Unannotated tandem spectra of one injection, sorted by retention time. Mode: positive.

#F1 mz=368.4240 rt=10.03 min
m/z  Int.
368.424  1000
327.229  141
327.202  120
324.322  290
323.652  98
312.769  107
311.182  101
286.159  113
268.262  101
256.263  105
255.056  139
232.979  110
184.891  127
184.023  101
166.160  103
130.162  204
112.121  107
101.116  107

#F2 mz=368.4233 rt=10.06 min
m/z  Int.
368.424  1000
366.365  169
366.136  91
327.227  151
326.216  125
325.329  234
325.210  88
324.326  84
323.182  97
268.273  97
253.870  94
252.020  89
228.245  101
209.054  104
187.146  93
165.111  96
124.122  91
107.044  127

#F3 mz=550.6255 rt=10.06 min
m/z  Int.
550.628  1000
548.345  77
533.085  70
517.169  80
488.358  66
385.173  145
343.149  63
341.244  71
316.963  64
298.334  59
260.093  60
245.111  68
216.094  72
171.062  63
163.002  65
158.962  66
149.024  67
109.106  67

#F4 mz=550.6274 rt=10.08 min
m/z  Int.
550.627  1000
548.607  72
548.326  68
479.546  81
371.209  69
348.157  73
311.206  70
305.179  76
299.350  75
290.036  68
273.112  67
184.888  223
170.971  70
142.062  94
139.109  77
135.001  74
130.971  67
90.979  82

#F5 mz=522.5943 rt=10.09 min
m/z  Int.
522.595  1000
467.168  110
464.491  100
457.312  89
442.793  112
388.144  109
387.036  98
385.174  168
380.189  86
301.796  113
254.269  92
221.002  106
219.072  104
217.095  85
190.901  201
184.981  103
132.990  100
90.977  107

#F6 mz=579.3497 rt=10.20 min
m/z  Int.
579.348  1000
576.416  135
510.818  119
466.824  119
437.192  117
389.979  117
373.200  128
345.233  135
343.227  213
327.225  316
293.214  141
266.918  117
231.098  137
225.034  121
216.934  117
174.998  123
173.054  123
121.027  152

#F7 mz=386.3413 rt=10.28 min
m/z  Int.
386.341  1000
343.147  78
341.127  80
339.202  108
339.151  104
324.325  78
299.135  85
259.139  92
257.187  83
245.115  97
207.079  80
149.060  83
147.079  85
144.083  89
135.133  90
110.097  84
96.090  78
95.087  86

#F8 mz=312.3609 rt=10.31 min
m/z  Int.
312.361  1000
310.351  124
310.309  119
310.180  119
296.268  140
280.334  169
230.144  97
224.971  117
224.155  122
200.861  110
199.146  133
197.092  108
189.008  106
187.233  219
187.029  137
181.101  119
161.067  169
122.059  122

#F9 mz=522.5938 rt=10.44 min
m/z  Int.
522.596  1000
519.400  112
483.381  134
463.292  106
401.208  103
328.055  117
327.220  106
319.059  123
270.160  352
221.008  104
216.923  104
216.054  101
194.004  101
162.995  121
134.999  99
124.106  114
124.089  101
97.060  117

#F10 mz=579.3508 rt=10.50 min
m/z  Int.
579.352  1000
576.399  95
413.218  84
407.203  89
374.227  80
323.177  91
283.100  82
261.095  128
257.073  81
253.183  80
215.026  104
196.019  109
189.096  87
188.031  78
181.910  88
158.962  91
140.069  112
138.910  80

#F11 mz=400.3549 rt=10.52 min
m/z  Int.
400.358  1000
398.330  64
381.316  87
355.186  61
343.260  59
311.293  104
310.183  65
297.306  66
288.123  65
273.135  58
267.988  60
265.161  67
234.036  58
203.147  64
167.058  73
145.080  62
123.048  63
85.063  81

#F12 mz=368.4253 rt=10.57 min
m/z  Int.
368.425  1000
334.830  76
327.224  76
325.329  59
325.174  57
324.331  89
301.137  70
299.160  75
233.075  64
185.136  58
184.885  70
162.995  61
161.105  61
158.987  83
158.966  103
135.001  56
133.966  64
107.085  57

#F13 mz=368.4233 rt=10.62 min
m/z  Int.
368.424  1000
329.248  72
324.320  149
280.268  66
274.194  72
269.148  79
255.052  66
251.194  70
234.097  66
200.039  65
199.000  72
177.018  72
158.967  79
123.116  72
109.102  64
109.027  65
108.085  71
87.974  90

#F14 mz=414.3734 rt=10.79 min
m/z  Int.
414.374  1000
412.405  89
366.404  86
354.261  88
325.213  94
302.125  94
301.171  78
271.020  83
265.097  88
253.186  82
245.044  90
244.170  79
228.195  81
221.009  90
158.962  86
143.109  107
134.068  76
90.969  85

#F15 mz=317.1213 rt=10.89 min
m/z  Int.
317.119  1000
315.176  286
301.195  107
216.147  107
213.112  212
210.102  87
199.961  87
181.074  94
180.879  103
171.023  92
161.097  107
151.948  81
142.079  83
130.951  116
117.077  125
107.965  112
106.065  103
80.948  90

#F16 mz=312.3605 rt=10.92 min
m/z  Int.
312.361  1000
310.320  93
268.257  72
255.151  86
255.056  106
247.233  115
246.861  71
229.132  108
213.089  80
188.113  83
175.045  102
151.992  86
139.907  84
119.086  84
107.974  114
107.054  80
100.966  121
51.042  106

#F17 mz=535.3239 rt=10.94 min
m/z  Int.
535.318  1000
533.362  134
477.277  94
437.197  100
354.249  89
331.025  105
299.022  94
278.192  98
271.110  101
251.156  100
233.031  97
217.075  105
189.049  106
184.069  94
163.001  153
158.964  97
135.004  112
132.990  122

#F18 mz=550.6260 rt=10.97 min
m/z  Int.
550.629  1000
547.475  75
547.365  99
496.193  82
493.305  72
417.213  72
415.274  75
378.662  72
377.808  76
298.349  110
286.096  66
269.077  72
251.160  73
248.176  80
221.008  171
210.082  77
170.966  76
151.009  109

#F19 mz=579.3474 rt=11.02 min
m/z  Int.
579.351  1000
577.352  274
577.257  166
576.363  108
409.099  137
405.225  224
402.248  99
378.983  99
374.259  132
343.209  122
227.022  125
210.991  103
193.124  101
184.979  108
155.066  146
133.102  108
103.040  108
90.979  146

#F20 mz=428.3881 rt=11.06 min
m/z  Int.
428.387  1000
423.317  52
361.148  65
359.175  59
356.313  53
327.229  90
311.299  83
303.009  64
297.165  59
259.251  53
225.073  56
224.111  52
197.087  59
184.026  50
158.963  189
144.986  59
132.990  64
81.072  70

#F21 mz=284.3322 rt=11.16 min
m/z  Int.
284.329  1000
240.872  247
233.897  273
230.872  162
228.895  279
220.868  298
216.896  162
215.888  302
212.874  193
210.883  434
192.875  172
176.857  157
158.862  130
154.162  128
136.893  138
116.058  126
115.961  189
100.866  141

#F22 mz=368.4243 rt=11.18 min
m/z  Int.
368.425  1000
362.880  85
325.339  56
325.218  108
324.330  125
315.196  60
307.148  63
275.126  53
258.036  62
235.016  69
234.078  61
228.961  62
228.044  55
164.111  57
162.998  74
158.960  50
109.104  64
95.057  67

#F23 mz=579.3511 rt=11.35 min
m/z  Int.
579.348  1000
577.361  126
482.259  105
449.290  118
420.256  154
407.203  105
405.220  98
375.662  113
373.223  185
327.232  141
299.181  126
249.031  97
232.070  116
222.009  97
203.062  102
199.088  118
158.965  105
90.975  107

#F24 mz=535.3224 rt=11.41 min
m/z  Int.
535.325  1000
533.402  105
533.344  128
494.436  84
399.248  86
369.057  113
365.263  89
354.994  87
343.224  134
301.210  194
271.158  86
267.046  92
228.092  84
203.037  83
184.067  89
163.003  99
136.080  96
106.920  107

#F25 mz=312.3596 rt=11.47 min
m/z  Int.
312.362  1000
310.307  86
310.197  126
297.066  115
271.164  86
269.307  96
268.294  166
254.136  99
247.962  88
245.067  92
180.957  92
158.965  106
158.099  104
145.063  103
126.007  99
113.037  108
107.965  86
98.982  112

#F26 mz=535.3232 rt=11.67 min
m/z  Int.
535.326  1000
532.378  96
388.135  101
376.156  95
371.163  136
355.254  151
345.110  89
326.951  107
315.188  89
301.221  89
272.305  137
233.080  110
225.043  96
221.000  90
206.988  89
199.054  171
184.070  96
139.074  98

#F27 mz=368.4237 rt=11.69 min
m/z  Int.
368.423  1000
327.192  51
325.323  89
324.330  153
304.017  52
291.151  46
265.200  47
248.128  46
234.075  52
233.079  77
221.006  70
187.026  51
163.003  46
158.965  56
155.151  55
147.007  52
121.097  54
98.973  53

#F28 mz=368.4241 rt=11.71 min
m/z  Int.
368.425  1000
359.933  73
349.213  92
331.191  70
327.237  76
325.328  145
325.211  116
324.330  290
321.257  70
303.111  93
292.242  82
283.272  72
233.076  72
194.087  85
163.001  72
158.965  172
145.028  113
135.009  78

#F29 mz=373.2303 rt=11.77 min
m/z  Int.
371.233  213
371.199  130
328.205  123
327.229  1000
327.181  125
326.214  209
301.102  141
297.035  119
255.063  116
223.840  147
186.888  167
185.012  123
170.997  138
160.969  163
147.031  119
119.052  134
97.065  163
90.975  174

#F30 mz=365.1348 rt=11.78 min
m/z  Int.
365.132  1000
363.303  527
351.161  581
331.210  518
327.215  581
327.204  607
305.148  571
282.138  536
254.073  509
221.000  562
201.160  518
184.883  518
174.990  938
167.033  518
162.997  777
158.960  902
139.114  544
119.086  616

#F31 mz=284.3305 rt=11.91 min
m/z  Int.
284.331  1000
249.857  146
246.899  124
233.900  275
230.884  233
228.896  243
220.865  327
215.888  249
210.884  307
203.869  149
202.865  189
193.872  159
192.874  485
142.157  151
136.976  156
126.969  169
117.961  263
115.966  383

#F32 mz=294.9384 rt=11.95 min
m/z  Int.
254.278  187
248.971  103
231.958  106
211.947  130
199.034  103
172.084  115
162.998  101
158.964  166
151.155  111
136.010  99
135.971  149
133.973  171
119.954  365
117.959  702
115.963  1000
97.099  110
82.946  101
78.931  144

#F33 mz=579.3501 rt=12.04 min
m/z  Int.
579.352  1000
577.379  104
577.343  110
535.282  94
504.119  119
495.263  89
447.299  98
407.223  109
399.303  89
373.238  118
371.164  156
345.219  94
345.008  89
327.226  130
299.198  101
255.054  149
124.058  94
101.086  92

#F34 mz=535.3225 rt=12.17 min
m/z  Int.
535.327  1000
533.389  106
420.202  116
410.189  123
365.422  108
352.791  110
339.169  110
327.223  116
321.025  118
302.228  106
301.213  193
272.895  108
271.023  129
268.848  131
235.056  104
173.091  125
163.000  127
155.024  135

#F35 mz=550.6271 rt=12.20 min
m/z  Int.
550.626  1000
548.322  73
547.381  71
505.301  70
483.089  72
421.263  71
401.133  70
343.221  88
299.353  83
263.116  76
259.203  72
222.012  72
211.094  91
199.065  80
194.084  78
156.145  97
118.976  82
107.969  70

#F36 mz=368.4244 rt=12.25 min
m/z  Int.
368.425  1000
325.328  79
324.327  105
322.320  55
314.005  65
305.093  69
269.265  58
238.252  61
234.158  59
233.076  102
231.123  62
220.926  54
209.087  57
205.008  68
184.887  55
163.000  93
147.002  58
69.916  65

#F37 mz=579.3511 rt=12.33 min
m/z  Int.
579.350  1000
577.390  162
577.336  173
533.343  213
411.184  187
377.255  147
362.059  173
349.219  140
342.980  135
328.230  135
327.234  140
306.020  133
267.052  142
209.109  138
181.080  153
173.086  151
169.045  133
72.947  140

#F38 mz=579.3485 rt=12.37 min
m/z  Int.
579.347  1000
577.379  198
576.880  75
576.436  110
443.144  77
439.119  68
429.290  68
421.214  78
396.301  75
373.238  70
349.104  74
327.225  104
319.229  69
295.226  78
293.193  82
255.054  110
195.794  82
189.014  69

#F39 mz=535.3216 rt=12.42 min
m/z  Int.
535.325  1000
533.293  126
495.228  118
489.303  103
376.191  109
343.224  105
321.076  107
308.076  131
303.003  124
199.068  111
163.000  236
158.961  137
155.034  114
143.005  107
133.006  146
123.118  137
111.113  178
90.981  101

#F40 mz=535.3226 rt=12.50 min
m/z  Int.
535.318  1000
533.416  106
533.363  151
533.345  106
532.475  125
492.780  121
449.119  142
417.217  145
401.129  183
398.092  116
301.213  130
267.071  109
265.048  114
193.007  196
184.977  109
162.999  239
158.970  180
73.032  147

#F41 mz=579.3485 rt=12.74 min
m/z  Int.
579.351  1000
577.382  133
576.400  128
511.264  99
494.237  106
443.312  115
399.128  92
373.232  126
367.203  96
337.162  106
327.233  148
313.163  89
281.067  95
271.167  100
267.208  106
255.056  139
245.106  99
198.054  89

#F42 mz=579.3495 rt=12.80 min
m/z  Int.
579.350  1000
577.362  99
543.250  94
512.748  94
493.234  148
385.174  101
371.152  171
369.206  92
327.223  116
299.205  97
295.116  106
279.011  106
242.982  96
232.085  96
221.004  99
198.997  94
155.030  140
151.150  108

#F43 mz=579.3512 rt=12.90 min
m/z  Int.
579.350  1000
577.361  288
537.353  104
493.234  107
409.223  102
386.970  97
374.234  139
373.230  154
373.043  109
372.167  102
327.227  142
309.151  109
304.163  104
295.222  101
275.103  142
181.080  97
146.915  95
134.095  107

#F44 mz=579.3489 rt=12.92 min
m/z  Int.
579.350  1000
577.395  100
576.248  98
493.238  84
487.292  91
425.321  127
373.235  148
343.130  87
327.235  185
307.117  98
263.132  87
244.027  79
233.076  111
227.978  83
227.114  120
199.104  84
170.057  82
139.057  107

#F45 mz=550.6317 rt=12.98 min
m/z  Int.
550.631  1000
417.206  95
413.102  77
361.168  81
345.201  122
324.326  87
299.198  84
285.155  85
279.168  77
278.192  106
261.963  81
255.078  87
249.028  79
248.004  100
233.076  96
209.184  82
201.093  93
106.947  82

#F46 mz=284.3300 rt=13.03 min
m/z  Int.
284.332  1000
238.880  308
233.900  327
230.888  464
228.895  551
220.868  310
215.890  345
212.881  373
210.884  448
202.869  489
194.873  267
193.873  264
192.874  408
133.973  277
130.950  209
117.959  328
116.973  315
115.962  572

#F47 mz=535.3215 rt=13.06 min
m/z  Int.
535.321  1000
532.390  168
449.195  117
400.109  112
385.301  134
329.204  113
306.114  110
301.081  115
268.076  112
260.090  142
227.132  106
186.896  108
164.007  110
163.000  121
151.079  136
146.913  112
123.114  117
90.977  142

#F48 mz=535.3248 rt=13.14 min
m/z  Int.
535.323  1000
533.323  122
515.348  97
488.323  86
397.144  95
373.058  94
351.223  95
330.049  97
301.219  149
299.191  94
289.136  86
266.182  92
247.931  101
233.081  92
226.073  105
224.030  87
197.078  87
158.965  92

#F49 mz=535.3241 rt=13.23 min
m/z  Int.
535.325  1000
532.380  158
532.318  112
506.296  108
453.106  126
441.811  103
400.257  115
367.260  98
367.165  108
356.978  98
325.214  108
322.848  103
301.212  119
297.149  114
231.023  124
209.069  121
165.096  123
162.995  147

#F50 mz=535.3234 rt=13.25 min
m/z  Int.
535.322  1000
533.353  107
533.269  87
532.370  73
486.314  78
479.320  76
475.129  94
458.291  83
409.251  76
366.959  72
286.950  72
282.946  91
265.177  76
231.056  79
177.134  107
160.969  78
158.961  84
124.106  74

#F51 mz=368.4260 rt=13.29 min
m/z  Int.
368.425  1000
341.157  80
327.120  86
325.211  125
324.323  143
324.104  84
321.186  84
299.123  86
282.279  73
268.263  73
258.247  106
256.057  73
217.037  81
197.051  72
188.040  75
164.076  92
158.967  77
138.858  72

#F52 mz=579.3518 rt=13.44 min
m/z  Int.
579.347  1000
577.368  190
576.880  132
576.403  186
575.892  138
437.472  151
425.133  134
391.158  136
343.221  163
273.086  122
268.060  126
227.085  132
189.014  126
175.001  161
159.115  143
157.098  138
121.102  126
107.965  159

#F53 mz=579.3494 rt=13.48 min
m/z  Int.
579.351  1000
577.280  134
576.413  167
446.196  107
434.209  118
425.337  109
420.165  118
389.120  116
345.935  123
343.183  116
328.233  136
299.199  107
229.039  106
211.207  118
184.069  129
158.962  116
154.055  109
135.075  113

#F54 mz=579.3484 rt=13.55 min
m/z  Int.
579.345  1000
577.383  102
559.352  101
383.231  96
373.246  111
373.168  102
371.160  136
329.228  104
327.223  122
295.116  125
293.224  122
277.035  102
251.008  111
218.072  96
205.081  94
125.136  105
111.040  163
101.058  93

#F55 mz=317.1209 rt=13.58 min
m/z  Int.
317.121  1000
315.216  157
315.179  274
280.231  94
251.861  135
235.849  86
217.098  89
212.194  118
198.998  106
183.073  93
169.951  101
160.090  101
151.943  109
136.963  86
135.927  178
133.938  128
116.966  106
107.046  96

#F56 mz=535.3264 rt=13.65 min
m/z  Int.
535.325  1000
533.319  77
450.212  82
421.169  78
399.179  102
373.239  72
369.171  81
368.202  81
355.200  84
325.205  79
307.243  81
275.110  74
217.899  86
211.087  88
187.029  72
163.004  71
155.071  73
130.004  76

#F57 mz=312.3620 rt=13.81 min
m/z  Int.
312.362  1000
268.297  114
268.275  101
268.138  87
256.251  95
253.135  101
247.124  97
227.051  112
221.047  94
199.104  87
198.221  111
198.065  97
184.896  85
171.117  95
154.999  118
143.092  114
114.953  87
98.957  104

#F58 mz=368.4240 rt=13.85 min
m/z  Int.
368.427  1000
358.704  47
342.734  57
320.011  47
312.298  54
298.346  45
287.071  52
268.273  48
233.073  67
232.239  62
232.091  47
204.109  47
204.004  49
176.033  45
170.081  55
162.997  89
158.995  48
158.967  79

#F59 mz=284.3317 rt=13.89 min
m/z  Int.
284.331  1000
261.897  258
258.883  170
256.887  177
253.906  201
238.878  477
235.893  294
233.900  577
228.895  459
215.891  236
212.879  279
210.884  609
194.868  198
192.873  349
175.861  238
118.968  193
116.973  215
115.964  470

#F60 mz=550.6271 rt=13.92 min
m/z  Int.
550.625  1000
548.617  93
412.054  70
405.251  78
399.222  88
381.253  69
327.216  85
315.188  81
315.139  102
298.344  145
287.158  78
232.987  85
192.900  85
163.010  93
162.120  88
161.059  86
146.025  100
90.976  117

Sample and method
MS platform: maXis
Sample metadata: method: C18 reverse phase, positive ESI LC-MS/MS; run type: blank
Repository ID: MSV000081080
